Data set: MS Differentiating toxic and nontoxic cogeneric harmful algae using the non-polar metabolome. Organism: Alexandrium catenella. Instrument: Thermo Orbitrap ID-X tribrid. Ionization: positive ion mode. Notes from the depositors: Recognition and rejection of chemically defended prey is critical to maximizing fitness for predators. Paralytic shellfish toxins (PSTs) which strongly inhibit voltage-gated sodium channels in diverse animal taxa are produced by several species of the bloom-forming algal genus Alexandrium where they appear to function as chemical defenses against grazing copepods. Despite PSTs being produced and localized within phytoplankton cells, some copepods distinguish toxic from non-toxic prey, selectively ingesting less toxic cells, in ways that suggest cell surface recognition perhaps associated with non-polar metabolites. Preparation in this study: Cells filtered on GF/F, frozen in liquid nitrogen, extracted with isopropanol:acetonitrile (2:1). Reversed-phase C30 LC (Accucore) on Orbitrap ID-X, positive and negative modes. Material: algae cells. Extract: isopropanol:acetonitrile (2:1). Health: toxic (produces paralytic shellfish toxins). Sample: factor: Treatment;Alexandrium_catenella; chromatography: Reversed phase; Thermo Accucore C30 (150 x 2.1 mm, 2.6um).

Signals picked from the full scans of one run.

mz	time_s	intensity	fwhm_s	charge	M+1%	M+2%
679.470	324	9.2e5	5	1	43	-
641.514	324	3.9e6	6	1	48	12
1304.002	324	3.9e6	4	1	98	49
623.503	324	1.9e6	3	1	58	14
924.693	324	1.1e6	6	1	63	-
1299.047	324	6.8e5	4	1	113	44
908.740	324	4.5e5	4	1	52	-
313.274	325	3.0e6	6	1	24	-
756.635	325	1.0e6	5	1	55	-
881.542	325	4.4e5	2	-	-	-
1566.039	325	1.5e6	4	1	111	56
1588.020	325	6.0e5	4	1	124	63
924.525	326	4.5e6	4	-	-	-
1012.637	326	3.9e6	4	1	67	19
907.522	326	3.7e6	5	-	-	-
928.533	326	3.6e6	4	1	34	9
800.625	326	3.4e6	6	1	45	15
1026.653	326	2.2e6	5	1	73	28
632.525	326	1.3e6	6	1	48	-
947.514	326	1.0e6	5	1	91	29
1850.056	326	8.7e5	4	1	155	-
702.548	326	4.3e5	6	1	57	-
1330.018	326	3.0e6	4	1	85	36
1592.055	326	1.3e6	4	-	-	-
848.640	326	1.0e6	11	1	43	-
1594.060	326	8.1e5	4	1	57	-
923.553	326	7.3e5	2	-	-	-
173.448	326	6.4e5	7	-	-	-
993.701	326	5.7e5	7	-	-	-
794.593	326	5.2e5	3	-	-	-
916.667	326	4.8e5	7	1	67	-
649.519	327	2.1e6	3	1	42	16
868.535	327	2.0e6	4	1	63	23
385.274	327	7.3e5	7	1	25	-
311.237	327	5.7e5	7	1	24	-
779.565	327	3.2e6	5	1	46	15
1325.063	327	7.9e5	4	1	89	56
939.548	327	6.9e5	7	1	60	-
1014.643	327	5.5e5	2	-	-	-
728.563	327	4.6e5	6	-	-	-
667.530	328	4.3e6	4	1	46	11
339.289	328	2.9e6	6	1	20	-
452.483	328	2.7e6	5	1	39	8
1593.058	328	1.4e6	4	-	-	-
711.567	328	1.1e6	5	1	60	-
846.624	328	1.0e6	7	1	56	20
948.671	328	1.0e6	8	1	68	-
924.556	328	7.5e5	4	-	-	-
782.593	328	6.6e5	5	1	36	-
866.651	328	5.0e5	6	1	43	-
936.692	328	4.7e5	3	1	57	-
1356.034	328	3.3e6	5	1	100	46
649.519	328	2.1e6	2	1	41	16
1070.823	328	1.2e6	6	1	70	31
705.486	328	1.1e6	6	-	-	-
1351.078	328	1.0e6	4	1	96	47
992.697	328	7.6e5	7	-	-	-
1042.792	328	6.0e5	5	1	90	25
874.656	328	5.2e5	10	1	44	-
942.739	328	5.0e5	5	1	86	-
1286.829	328	4.8e5	4	-	-	-
916.703	328	4.6e5	4	1	70	-
958.734	328	4.4e5	3	1	41	-
886.677	329	5.0e5	4	1	77	-
768.650	330	4.4e5	6	1	53	-
918.682	330	1.8e6	6	1	68	16
1012.724	330	1.1e6	5	1	55	18
1082.802	330	7.8e5	6	1	75	34
1040.755	330	5.4e5	5	1	75	22
1096.817	330	5.3e5	6	1	67	-
638.514	331	1.7e6	5	1	46	9
838.635	331	1.2e6	4	1	60	17
946.713	331	7.5e5	6	1	68	21
757.499	331	6.6e5	6	1	47	-
889.512	331	5.4e5	6	1	62	-
706.489	331	4.7e5	7	1	45	-
910.677	331	1.4e6	5	1	62	15
815.559	331	9.0e5	6	1	63	24
923.637	331	5.5e5	6	1	72	25
1281.961	331	4.5e5	4	1	108	53
615.438	332	1.7e6	4	1	33	8
980.755	332	1.6e6	4	1	63	21
416.373	332	5.8e5	18	1	29	-
938.708	332	9.7e5	4	1	64	21
994.771	332	9.7e5	5	1	76	28
478.498	333	4.8e5	5	1	29	-
436.342	336	1.6e6	46	-	-	-
413.266	336	8.0e5	9	1	28	-
1103.940	337	6.4e5	3	1	82	30
563.465	337	1.4e6	4	1	34	7
948.729	337	6.3e5	5	1	71	24
558.509	337	4.3e5	5	1	44	-
1129.956	338	1.8e6	4	1	75	29
569.617	338	3.2e6	4	-	-	-
808.608	338	4.5e5	7	1	66	29
527.570	339	5.8e5	7	-	-	-
1048.000	340	1.3e6	5	-	-	-
1069.982	340	8.6e5	6	1	57	29
1018.713	340	8.1e5	13	-	-	-
930.679	340	7.6e5	5	1	69	20
605.454	340	5.6e5	5	1	31	-
824.661	340	4.6e5	4	1	62	-
549.488	340	2.8e6	4	1	37	9
1151.016	340	1.5e6	4	1	79	37
483.516	340	1.3e6	7	1	12	-
1094.729	340	7.1e5	4	1	78	41
612.556	340	6.8e5	6	1	48	-
339.289	340	6.6e5	3	1	20	-
285.242	340	6.0e5	4	-	-	-
902.687	340	5.0e5	5	1	77	-
567.498	340	4.7e5	4	1	41	-
657.468	341	8.8e5	5	1	45	-
871.786	341	8.6e5	7	1	73	21
1042.792	341	1.4e6	4	1	77	22
962.011	341	1.3e6	6	1	80	26
1049.004	341	9.9e5	4	1	31	17
525.547	341	4.4e5	6	-	-	-
1064.707	342	2.3e6	4	1	66	22
526.567	342	1.7e6	7	-	-	-
1134.854	342	9.7e5	4	1	88	31
1114.849	342	8.2e5	3	1	69	23
503.491	342	6.3e5	7	1	43	-
1019.717	342	5.4e5	13	-	-	-
948.671	342	4.2e5	5	-	-	-
507.525	342	2.0e6	4	1	34	8
715.527	342	1.3e6	4	1	57	11
594.630	342	8.7e5	4	1	53	-
738.603	342	6.9e5	5	1	65	14
554.598	342	5.3e5	7	-	-	-
994.713	342	4.8e5	9	-	-	-
892.666	342	4.4e5	5	1	58	-
608.645	343	6.0e5	4	1	45	-
665.512	343	7.2e5	4	1	41	-
634.541	343	6.4e5	4	1	49	-
660.556	344	2.7e6	5	1	47	12
1420.049	344	1.1e6	3	1	101	42
988.724	344	6.5e5	5	1	73	20
1058.802	344	6.4e5	5	1	87	28
848.640	344	5.0e5	6	1	62	-
849.517	345	3.8e6	4	1	70	17
788.625	345	1.6e6	4	1	48	12
936.622	345	1.3e6	4	1	63	13
771.533	345	5.5e5	8	-	-	-
950.637	345	5.6e5	4	1	78	29
982.771	345	4.9e5	6	1	59	23
907.522	346	4.4e6	5	1	74	20
920.698	346	4.8e5	11	1	71	30
938.541	346	4.4e6	5	-	-	-
1878.088	346	1.2e6	4	1	156	-
794.609	346	6.0e5	8	1	57	-
961.530	347	2.6e6	6	1	75	24
766.577	347	2.4e6	7	1	60	14
900.672	347	4.4e5	8	-	-	-
800.604	347	4.4e5	2	1	41	-
1029.518	347	4.3e5	6	1	65	23
1038.739	347	3.2e6	4	1	79	30
686.572	347	2.6e6	4	1	49	13
814.641	347	1.6e6	4	1	55	15
691.527	347	4.8e5	4	1	50	-
1066.770	348	2.1e6	4	1	74	31
1108.817	348	3.8e6	4	1	74	31
1122.833	348	2.5e6	4	1	79	31
1043.695	348	7.3e5	4	1	75	32
928.703	350	4.2e5	7	1	73	23
826.598	351	7.2e5	4	1	43	15
758.222	351	1.9e6	4	1	53	39
1028.658	351	6.3e5	3	-	-	-
615.496	352	8.5e5	4	1	45	-
984.606	352	7.5e5	4	1	90	25
610.541	353	1.7e6	4	1	42	9
507.525	353	4.5e5	6	1	36	-
974.539	353	4.7e5	6	1	78	26
636.556	356	8.7e5	5	1	48	9
413.266	358	8.0e5	21	-	-	-
958.771	359	9.3e5	4	1	66	22
972.786	359	6.4e5	4	1	67	26
888.693	359	5.0e5	5	1	60	15
916.724	359	5.0e5	4	1	55	19
951.584	362	7.1e5	5	1	76	23
973.566	362	6.1e5	6	1	85	29
1110.854	362	5.3e5	5	1	78	30
891.527	362	5.1e5	4	1	61	13
1084.838	363	3.2e6	5	1	76	27
966.739	364	3.7e6	6	1	65	21
982.771	364	5.7e5	6	1	60	22
965.719	364	4.8e5	6	1	54	-
938.708	365	3.9e6	6	1	63	17
943.663	365	1.9e6	6	1	58	22
921.701	365	4.4e5	8	-	-	-
892.666	366	1.2e6	17	-	-	-
893.670	368	7.3e5	17	-	-	-
897.622	368	6.5e5	13	1	53	-
568.566	369	7.2e5	4	1	40	-
923.637	369	1.3e6	12	1	63	20
947.717	369	1.3e6	11	1	34	10
814.619	370	7.9e5	3	1	52	-
766.577	370	5.6e5	5	1	65	16
786.588	370	4.3e5	3	1	57	-
800.604	370	4.3e5	4	1	60	-
918.682	371	3.3e6	9	1	63	17
